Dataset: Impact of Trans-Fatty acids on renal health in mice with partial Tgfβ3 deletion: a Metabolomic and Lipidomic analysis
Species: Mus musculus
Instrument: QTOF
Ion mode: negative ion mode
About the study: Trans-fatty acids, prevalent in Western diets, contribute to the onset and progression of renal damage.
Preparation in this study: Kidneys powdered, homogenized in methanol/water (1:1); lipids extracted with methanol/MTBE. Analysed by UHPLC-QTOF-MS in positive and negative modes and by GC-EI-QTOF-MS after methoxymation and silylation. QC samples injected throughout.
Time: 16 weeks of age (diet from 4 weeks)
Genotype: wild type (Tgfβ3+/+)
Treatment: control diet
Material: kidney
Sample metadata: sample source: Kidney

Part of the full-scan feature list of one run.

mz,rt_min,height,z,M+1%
373.954,19.46,9.8e3,-,-
355.029,19.46,4.1e3,-,-
385.981,19.51,5.7e3,-,-
338.984,19.58,8.2e3,-,-
859.692,19.73,8.2e4,1,50
927.677,19.73,7.2e3,1,55
694.636,19.81,6.9e4,1,45
793.552,19.81,1.6e4,1,48
783.523,19.81,6.6e3,1,55
180.974,19.93,4.6e3,-,-
375.951,20.15,5.4e3,-,-
328.956,20.28,4.6e3,-,-
235.943,21.28,7.0e3,-,-
220.976,21.50,5.3e3,-,-
146.923,22.03,3.9e3,-,-
146.923,22.44,4.3e3,-,-
307.856,22.58,1.2e4,-,-
194.989,22.61,7.4e3,-,-
98.956,22.73,1.5e4,-,-
442.973,22.74,4.3e3,-,-
342.980,22.76,5.9e3,-,-
392.976,22.76,4.9e3,-,-
380.977,22.78,6.1e4,1,9
430.974,22.78,5.7e4,1,10
330.980,22.78,5.5e4,-,-
230.986,22.78,3.1e4,-,-
480.970,22.79,5.0e4,1,11
530.967,22.79,4.5e4,1,11
156.996,22.79,4.1e4,-,-
280.983,22.79,3.9e4,1,8
630.960,22.79,2.4e4,1,15
644.959,22.79,2.1e4,1,15
594.963,22.79,1.6e4,1,15
544.966,22.79,1.1e4,-,-
494.969,22.79,6.5e3,-,-
292.983,22.81,6.2e3,-,-
242.986,22.81,4.5e3,-,-
694.956,22.83,2.3e4,-,-
228.990,22.84,6.2e3,-,-
93.035,22.84,4.0e3,-,-
580.964,22.86,3.4e4,1,14
172.991,22.86,1.1e4,-,-
331.983,22.88,4.3e3,-,-
110.978,22.91,5.4e3,-,-
130.993,22.93,6.1e4,-,-
180.989,22.98,2.8e4,1,6
146.923,23.13,4.5e3,-,-
235.942,23.34,6.1e3,-,-
146.923,23.53,4.0e3,-,-
100.933,23.81,2.0e4,-,-
180.973,23.84,4.0e3,-,-
176.950,25.18,5.5e3,-,-
204.981,25.48,6.2e3,-,-
88.970,25.54,9.6e3,-,-
180.974,25.54,4.8e3,-,-
132.959,25.59,9.2e3,-,-
336.864,25.59,4.0e3,-,-
180.974,25.66,5.1e3,-,-
145.932,25.99,2.4e4,-,-
160.990,25.99,6.7e3,-,-
129.880,26.33,5.0e3,-,-
92.920,26.36,7.1e3,-,-
101.942,26.46,3.0e4,-,-
135.903,26.49,5.9e3,-,-
127.870,26.79,1.7e4,-,-
91.912,26.79,1.7e4,-,-
117.001,26.88,5.6e3,-,-
93.909,26.93,6.3e3,-,-
336.862,27.01,4.4e3,-,-
125.873,27.03,2.3e4,-,-
180.974,27.08,5.6e3,-,-
126.881,27.19,6.7e3,-,-
249.978,27.31,7.1e3,-,-
173.871,27.33,6.5e3,-,-
128.877,27.93,4.9e3,-,-
217.861,28.56,8.8e3,-,-
352.855,28.58,1.2e4,-,-
338.873,28.59,1.1e4,-,-
174.878,28.59,4.7e3,-,-
131.951,29.49,4.6e3,-,-
406.860,29.66,4.0e3,-,-
383.982,29.91,2.1e4,-,-
384.983,30.34,5.9e3,-,-
294.994,30.41,4.6e3,-,-
262.859,30.54,5.3e3,-,-
338.984,30.76,5.2e3,-,-
373.953,30.94,8.4e3,-,-
458.001,31.18,5.6e3,-,-
180.901,31.29,4.3e3,-,-
218.869,31.41,6.2e3,-,-
420.842,31.53,5.4e3,-,-
136.984,31.66,6.7e3,-,-
180.974,31.79,8.4e3,-,-
235.928,32.01,1.3e4,-,-
328.903,32.28,4.1e3,-,-
326.903,32.31,5.4e3,-,-
160.893,32.33,5.5e3,-,-
396.891,32.34,4.0e3,-,-
966.001,32.38,9.0e4,-,-
967.002,32.43,1.7e4,-,-
805.985,32.48,3.9e3,-,-
340.857,32.49,5.9e3,1,16
324.883,32.53,4.0e3,-,-
102.975,32.54,5.1e3,-,-
144.943,32.59,4.1e3,-,-
190.929,32.61,4.7e4,1,6
336.859,32.63,8.2e3,-,-
394.893,32.63,5.8e3,-,-
258.916,32.63,5.0e3,-,-
189.932,32.64,7.0e3,-,-
121.029,32.69,1.8e4,-,-
347.093,32.69,7.0e3,-,-
92.027,32.69,5.6e3,-,-
197.061,32.69,5.6e3,-,-
215.052,32.69,4.7e3,-,-
320.886,32.71,1.8e4,1,14
289.087,32.71,1.4e4,-,-
93.035,32.71,6.4e3,-,-
288.936,32.71,5.8e3,-,-
319.889,32.71,5.1e3,-,-
174.956,32.73,6.4e4,1,5
130.966,32.73,3.5e4,-,-
304.913,32.73,1.9e4,-,-
213.056,32.73,1.5e4,-,-
136.984,32.73,6.6e3,-,-
409.108,32.73,5.6e3,1,27
242.943,32.73,5.2e3,-,-
180.973,32.74,7.0e3,-,-
144.992,32.76,7.8e3,-,-
173.871,32.76,3.9e3,-,-
307.856,32.78,7.3e3,1,15
217.861,32.78,4.8e3,-,-
218.868,32.78,4.0e3,-,-
338.871,32.79,6.6e3,1,20
128.878,32.79,4.3e3,-,-
125.873,32.81,1.7e4,-,-
127.870,32.81,1.2e4,-,-
96.960,32.81,1.1e4,-,-
194.989,32.81,8.0e3,-,-
352.854,32.81,7.7e3,1,13
383.982,32.81,6.2e3,1,30
126.881,32.81,5.2e3,-,-
99.926,32.81,4.8e3,-,-
112.986,32.83,1.5e4,-,-
104.929,32.98,1.0e4,-,-
102.934,33.03,2.4e4,-,-
101.949,33.03,1.1e4,-,-
192.929,33.04,6.9e3,-,-
340.857,33.08,5.4e3,-,-
1035.992,33.13,1.0e4,-,-
156.895,33.26,4.8e3,-,-
1033.990,33.33,3.5e5,1,18
207.968,33.36,4.5e3,-,-
159.894,33.38,5.1e3,-,-
159.982,33.39,4.6e3,-,-
144.897,33.41,4.7e3,-,-
162.893,33.43,7.8e3,-,-
338.862,33.43,6.5e3,1,27
204.940,33.43,5.5e3,-,-
102.949,33.44,5.7e4,1,4
335.862,33.44,5.7e3,-,-
143.898,33.44,4.4e3,-,-
202.938,33.44,4.3e3,-,-
146.938,33.46,6.0e4,-,-
221.947,33.46,2.1e4,-,-
58.959,33.46,1.6e4,-,-
101.950,33.46,1.3e4,-,-
336.860,33.46,1.0e4,-,-
324.882,33.46,4.8e3,-,-
320.886,33.48,3.2e4,1,11
304.913,33.48,2.4e4,1,10
158.979,33.48,1.5e4,-,-
114.989,33.48,1.1e4,-,-
288.936,33.48,1.0e4,1,25
319.890,33.48,7.1e3,-,-
276.897,33.48,4.2e3,-,-
174.956,33.49,7.6e4,1,4
130.966,33.49,3.9e4,1,4
844.946,33.49,1.5e4,-,-
134.865,33.49,9.9e3,-,-
780.950,33.49,8.8e3,-,-
132.868,33.49,8.6e3,-,-
100.953,33.49,5.5e3,-,-
466.822,33.49,4.5e3,1,35
450.845,33.49,4.0e3,-,-
136.863,33.49,4.0e3,-,-
91.912,33.51,2.0e4,-,-
894.942,33.51,1.3e4,1,18
136.910,33.51,1.0e4,-,-
944.939,33.51,1.0e4,1,19
135.903,33.51,6.3e3,-,-
830.947,33.51,6.0e3,1,21
307.856,33.53,1.4e4,1,14
92.920,33.53,1.2e4,-,-
217.861,33.53,1.2e4,-,-
173.871,33.53,8.7e3,-,-
93.910,33.53,7.3e3,-,-
180.900,33.53,6.4e3,-,-
90.905,33.53,5.4e3,-,-
437.815,33.53,5.4e3,-,-
